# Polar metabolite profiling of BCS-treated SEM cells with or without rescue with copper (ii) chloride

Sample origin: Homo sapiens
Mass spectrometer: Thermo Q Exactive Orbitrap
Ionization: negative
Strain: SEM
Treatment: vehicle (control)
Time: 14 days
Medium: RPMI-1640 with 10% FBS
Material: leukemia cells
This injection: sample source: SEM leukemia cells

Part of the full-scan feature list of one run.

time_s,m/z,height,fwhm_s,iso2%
432,336.020,2.1e6,59,-
435,351.012,7.0e6,52,-
435,305.052,5.8e6,11,2
435,138.002,3.3e6,9,11
435,593.960,3.2e6,12,15
438,333.019,9.6e6,13,-
438,114.056,8.1e6,13,-
440,105.019,2.2e7,4,-
440,242.028,2.8e6,13,4
441,167.005,4.6e6,58,-
441,289.029,4.5e6,13,4
443,219.032,2.8e7,12,1
443,218.036,6.8e6,12,27
444,105.019,4.1e7,10,-
446,233.047,7.2e6,12,-
447,119.035,6.1e6,16,-
449,138.020,2.5e6,6,-
450,127.004,1.7e7,21,1
450,170.994,1.4e7,21,-
453,91.022,2.3e6,12,-
455,180.067,2.8e6,13,-
456,190.094,5.5e6,13,-
458,94.981,6.6e6,34,-
459,138.020,2.8e6,12,-
463,335.017,1.4e7,60,-
465,75.009,7.9e6,6,-
466,91.022,2.2e6,13,-
472,75.009,7.7e6,16,-
474,94.981,6.8e6,19,-
474,130.015,2.3e6,25,-
480,273.062,2.6e6,15,3
480,335.043,5.7e7,7,-
480,103.004,1.8e7,9,-
480,334.047,1.4e7,7,-
480,134.895,2.0e6,31,-
483,327.057,4.8e6,9,-
484,337.059,4.9e7,7,-
484,336.062,1.2e7,7,-
484,328.014,4.6e6,9,3
484,167.045,3.4e6,4,-
486,163.025,1.3e8,19,2
486,339.074,5.3e7,9,3
486,103.004,2.8e7,15,-
486,338.078,1.3e7,9,-
487,147.030,2.6e6,12,-
489,165.040,5.3e8,13,1
489,75.009,8.2e6,25,-
489,329.073,7.5e6,11,-
489,331.089,5.7e6,7,-
489,299.062,2.0e6,10,-
490,309.064,8.4e7,12,2
490,308.067,2.2e7,12,-
492,135.030,5.2e8,12,1
492,136.033,2.3e7,12,-
492,245.043,5.4e6,9,8
493,279.053,1.5e8,9,-
493,271.067,5.4e6,7,4
495,88.040,2.3e6,15,-
496,280.056,1.4e7,9,2
496,307.048,4.3e7,6,-
496,278.057,3.9e7,9,-
496,306.052,1.1e7,7,-
496,145.014,3.1e6,4,-
496,380.986,2.3e6,9,-
497,320.998,7.9e6,9,16
498,138.020,2.4e6,50,-
499,190.036,4.7e7,10,1
499,96.970,1.2e7,22,-
499,334.059,5.0e6,6,-
499,293.052,4.7e6,9,7
499,145.014,4.6e6,6,-
499,98.967,4.5e6,22,-
499,88.004,4.5e6,10,-
499,88.040,3.9e6,6,-
499,160.025,2.8e6,10,-
499,364.070,2.2e6,9,-
499,101.024,2.2e6,9,-
499,279.071,2.1e6,16,-
500,362.054,2.2e6,8,100
501,129.019,3.9e7,7,1
501,191.020,3.1e7,9,1
501,335.043,2.0e7,9,3
501,334.047,5.0e6,9,-
501,383.047,4.4e6,6,4
501,85.029,3.3e6,6,-
501,133.014,3.1e6,15,-
501,390.049,2.9e6,6,-
501,87.009,2.6e6,25,-
502,363.038,8.9e6,6,-
502,365.054,8.4e6,7,3
502,391.033,5.2e6,6,5
502,362.042,2.2e6,6,-
508,115.004,2.3e6,22,-
509,139.985,2.3e6,13,-
511,94.981,7.4e6,22,-
511,161.009,2.9e6,21,-
511,231.051,2.7e6,8,-
515,237.062,2.1e6,14,-
517,167.045,3.2e6,4,-
518,75.009,7.5e6,9,-
520,369.085,2.2e6,9,-
520,195.051,9.6e6,12,-
520,164.983,2.1e6,7,-
521,339.074,2.4e8,12,3
521,331.089,1.1e7,10,-
521,373.045,3.6e6,9,3
523,231.062,2.4e6,11,-
523,165.040,7.8e8,12,1
523,338.078,5.9e7,13,-
523,129.019,6.5e6,12,-
523,353.071,5.3e6,12,-
523,355.034,2.3e6,8,-
527,130.051,4.2e6,15,-
532,171.006,3.9e6,12,-
532,245.030,3.0e6,18,-
532,318.096,2.7e6,11,2
533,168.012,4.3e6,21,-
535,75.009,6.9e6,18,-
536,94.981,8.2e6,21,-
536,259.046,6.3e6,10,2
541,124.007,2.2e7,13,5
547,163.025,7.2e6,13,16
548,91.022,2.8e6,73,-
548,127.051,2.5e6,7,-
549,145.062,3.5e7,12,1
552,75.009,6.6e6,7,-
552,323.062,5.4e6,12,2
554,662.104,3.0e6,10,7
558,261.073,2.8e6,10,3
558,131.046,8.3e6,12,-
558,129.019,2.1e6,27,-
560,75.009,6.3e6,4,-
563,161.046,3.0e6,9,-
566,188.057,3.3e6,12,-
570,229.977,3.1e6,10,5
570,138.020,2.6e6,99,-
572,182.010,3.7e6,12,-
573,315.082,4.3e6,10,2
575,146.046,2.3e8,12,1
575,128.035,3.0e7,10,1
575,152.060,4.8e6,10,-
575,102.056,3.0e6,12,-
575,129.019,2.1e6,6,-
575,290.052,2.0e6,12,-
576,214.049,5.3e6,10,4
576,331.072,3.4e6,40,-
579,160.025,3.2e6,28,-
579,247.046,2.6e6,12,2
584,182.059,1.2e7,15,-
584,96.970,9.9e6,15,-
584,244.059,9.4e6,12,-
585,174.041,3.0e7,9,1
585,91.022,2.4e6,18,-
588,75.009,6.8e6,30,-
588,132.030,5.6e6,12,-
588,137.041,4.2e6,10,-
595,277.944,7.8e6,9,9
596,75.009,8.5e6,22,-
597,503.055,7.2e7,12,9
597,153.997,3.7e7,13,4
597,304.061,2.9e7,10,5
597,197.987,2.1e7,16,4
597,171.007,1.1e7,12,-
597,506.058,8.0e6,11,8
597,307.065,2.7e6,10,-
598,91.022,2.2e6,4,-
603,391.033,3.1e6,19,-
604,87.009,5.4e6,12,-
606,383.047,3.7e6,19,4
606,191.020,2.5e7,22,10
606,209.030,8.7e6,21,-
606,401.058,5.6e6,17,4
606,164.057,2.4e6,22,-
607,419.068,3.5e6,16,-
607,409.043,6.9e6,17,-
609,129.019,1.7e7,21,1
609,111.009,2.5e6,21,-
610,147.030,3.3e7,16,1
610,427.054,5.6e6,16,-
610,117.019,3.6e6,12,-
610,365.054,2.1e6,10,3
612,94.981,8.7e6,139,-
612,426.022,4.2e6,15,3
613,217.035,2.2e6,23,-
615,606.075,1.1e7,12,5
622,75.009,6.4e6,12,-
624,245.971,1.9e7,12,5
624,145.014,1.1e7,11,1
624,101.024,3.6e6,12,-
627,75.009,6.3e6,11,-
634,103.004,2.5e6,9,-
637,128.035,1.0e7,11,-
637,172.025,4.4e6,11,-
637,86.025,3.3e6,11,-
640,179.056,2.4e7,12,1
640,105.019,1.1e7,11,1
640,75.009,5.6e6,11,-
640,365.054,3.4e6,6,2
640,363.002,2.9e6,6,-
643,321.064,2.1e6,8,-
643,163.025,4.1e6,17,-
643,319.012,3.0e6,9,2
645,133.014,7.6e7,11,1
645,115.004,5.4e6,12,-
645,275.022,3.0e6,6,-
654,229.035,2.8e6,9,-
655,247.046,3.0e6,8,2
657,75.009,5.9e6,11,-
659,91.022,2.7e6,62,-
659,393.012,2.6e6,16,-
662,135.030,8.4e7,16,1
662,207.015,2.1e7,15,2
662,136.033,3.8e6,16,-
663,423.023,4.7e7,9,4
663,422.027,1.2e7,10,-
666,261.949,8.3e6,15,-
667,565.049,6.9e6,10,4
669,263.475,5.4e6,13,-
670,505.988,2.2e7,13,3
670,527.958,9.3e6,13,15
674,105.019,3.7e6,14,-
684,75.009,5.5e6,6,-
690,118.999,1.5e7,12,1
690,149.009,6.6e6,11,1
690,75.009,5.2e6,11,-
691,245.030,4.4e6,14,-
692,94.981,7.3e6,79,-
695,91.022,2.9e6,80,-
701,88.988,3.3e6,6,-
709,75.009,4.9e6,11,-
710,88.988,7.3e7,11,1
710,220.940,8.5e6,11,4
710,210.972,6.4e6,15,4
710,298.917,6.3e6,8,-
710,148.955,2.5e6,12,3
715,88.988,5.0e7,11,-
715,288.950,7.3e6,18,-
724,96.960,2.6e6,11,-
725,75.009,4.5e6,8,-
730,482.961,6.0e6,13,4
731,191.020,4.4e7,17,2
731,111.009,2.8e6,15,-
731,504.930,2.0e6,14,16
740,75.009,4.6e6,30,-
747,197.987,1.1e8,17,5
747,153.997,2.6e7,17,4
747,123.999,3.8e6,15,6
768,94.981,6.1e6,6,-
776,252.981,6.1e6,17,5
776,75.009,4.0e6,12,-
783,94.981,6.0e6,6,-
792,75.009,3.9e6,12,-
799,94.981,6.2e6,8,-
806,75.009,3.6e6,6,-
826,94.981,6.6e6,17,-
832,94.981,6.3e6,12,-
833,302.052,1.3e7,9,2
834,320.063,3.0e7,9,2
834,75.009,3.8e6,14,-
834,240.052,2.6e6,9,2
849,75.009,3.3e6,6,-
855,94.981,6.1e6,8,-
857,75.009,3.4e6,12,-
860,94.981,5.7e6,5,-
863,91.022,2.8e6,130,-
867,94.981,6.1e6,8,-
869,194.906,3.1e6,56,-
872,94.981,6.1e6,5,-
872,173.104,5.0e6,21,-
873,75.009,3.3e6,12,-
873,183.113,2.2e6,23,-
876,91.022,2.3e6,30,-
882,75.009,3.2e6,9,-
885,94.981,6.1e6,23,-
890,75.009,3.2e6,9,-
902,75.009,2.9e6,15,-
905,91.022,2.4e6,26,-
910,94.981,6.0e6,8,-
916,94.981,6.1e6,11,-
917,75.009,2.8e6,11,-
927,94.981,6.1e6,17,-
931,410.960,5.0e6,18,8
931,75.009,2.9e6,6,-
953,91.022,2.5e6,83,-
956,94.981,5.8e6,8,-
957,172.958,2.9e6,253,-
957,75.009,2.6e6,5,-
976,94.981,5.9e6,23,-
994,75.009,2.4e6,17,-
996,94.981,5.9e6,9,-
1006,94.981,5.9e6,12,-
1011,75.009,2.3e6,15,-
1026,94.981,5.6e6,12,-
1028,75.009,2.2e6,11,-
1040,94.981,5.4e6,12,-
1043,91.022,2.2e6,14,-
1043,75.009,2.1e6,15,-
1057,91.022,2.1e6,19,-
1063,94.981,5.3e6,14,-
1073,94.981,5.4e6,14,-
1088,94.981,5.4e6,12,-
1108,94.980,5.7e6,16,-
1112,312.914,1.7e7,23,-
1112,272.921,3.0e6,23,-
1112,229.935,2.7e6,23,-
1114,206.950,1.8e7,28,-
1114,335.900,2.6e6,22,-
1114,91.022,2.6e6,92,-
1114,270.942,2.2e6,22,-
1115,559.816,4.1e6,16,-
1115,348.388,2.0e6,19,-
1115,268.924,2.6e7,23,-
1115,347.886,2.3e7,19,-
1115,100.985,2.1e7,29,-
1115,166.957,1.0e7,29,-
1115,824.729,9.5e6,19,5
1115,930.694,4.7e6,19,6
1115,144.975,3.2e6,15,-
1115,314.900,2.5e6,18,-
1116,228.932,1.1e8,25,-
1116,400.868,7.1e7,22,2
1116,334.896,6.6e7,22,-
1116,294.904,5.1e7,22,-
1116,188.939,3.7e7,26,-
1116,122.967,3.4e7,29,-
1116,367.882,2.0e7,19,-
1116,140.978,1.8e7,29,-
1116,718.764,7.1e6,18,-
1116,738.760,3.2e6,18,-
1116,771.748,3.1e6,18,-
1116,579.811,2.6e6,16,-
1118,440.860,2.7e7,22,3
1118,506.832,1.7e7,19,-
1118,612.799,1.5e7,19,-
1118,546.824,8.9e6,19,-
1118,162.960,1.2e8,26,1
1118,685.779,3.7e6,18,-
1118,96.988,3.4e6,25,-
1118,202.953,2.8e6,22,-
1118,791.744,2.2e6,20,-
1119,184.968,1.4e7,29,-
1119,665.780,4.3e6,18,-
1119,632.795,4.2e6,19,-
1119,204.971,2.6e6,26,-
1130,96.988,2.2e6,7,-
1143,244.906,2.1e6,11,-
1143,204.913,3.1e6,14,6
1151,220.887,5.1e6,22,1
1153,276.854,2.1e6,21,23
1155,72.970,3.6e6,15,-
1155,95.986,2.2e6,26,-
1157,160.949,4.9e6,29,8
1157,292.828,2.2e6,18,28
1158,154.916,2.1e6,21,-
1160,236.861,8.9e6,19,24
1160,116.959,1.4e7,27,8
1160,198.905,2.4e6,20,16
1163,94.981,4.7e6,12,-
1181,94.981,4.8e6,6,-
